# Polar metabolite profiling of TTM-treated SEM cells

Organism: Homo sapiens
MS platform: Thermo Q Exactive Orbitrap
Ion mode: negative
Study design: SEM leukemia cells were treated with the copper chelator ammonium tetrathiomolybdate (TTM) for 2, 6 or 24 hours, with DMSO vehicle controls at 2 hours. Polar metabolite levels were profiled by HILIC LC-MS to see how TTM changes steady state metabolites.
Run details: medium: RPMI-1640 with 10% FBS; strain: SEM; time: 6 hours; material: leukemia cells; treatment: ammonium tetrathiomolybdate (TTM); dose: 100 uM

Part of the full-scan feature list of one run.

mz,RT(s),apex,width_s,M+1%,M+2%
117.019,220,4.2e6,11,-,-
394.986,224,1.2e7,14,-,-
151.981,225,8.4e6,15,-,-
394.930,225,7.8e6,18,-,-
394.992,228,1.9e7,21,-,-
812.920,228,4.3e6,29,-,-
185.968,229,7.1e6,63,-,-
122.991,230,6.4e7,14,-,-
153.992,230,1.3e7,82,-,-
139.985,230,4.6e6,84,-,-
242.981,232,2.2e7,83,-,-
226.008,232,4.0e6,36,-,-
111.994,236,5.7e6,32,-,-
257.959,236,5.3e6,17,-,-
234.969,236,4.8e6,77,-,-
257.995,237,2.3e7,36,-,-
168.983,237,1.7e7,106,-,-
204.978,237,1.1e7,78,-,-
277.974,237,9.7e6,74,-,-
135.986,237,7.8e6,91,-,-
175.009,237,7.0e6,75,-,-
261.980,238,2.8e7,86,-,-
134.007,238,4.5e6,26,-,-
256.973,238,4.2e6,24,-,-
205.986,239,2.8e7,85,-,-
352.980,239,6.4e6,74,-,-
153.988,239,4.2e6,75,-,-
154.984,240,1.3e7,98,-,-
139.989,241,3.3e7,25,-,-
229.958,244,9.9e6,110,-,-
257.967,245,2.7e7,85,-,-
203.994,245,1.0e7,79,-,-
151.981,245,8.4e6,28,-,-
139.989,247,3.1e7,6,-,-
244.972,247,1.2e7,82,-,-
257.970,248,2.8e7,78,-,-
257.963,248,1.1e7,82,-,-
394.930,248,8.9e6,14,-,-
177.979,249,4.9e6,82,-,-
307.003,249,4.1e6,20,-,-
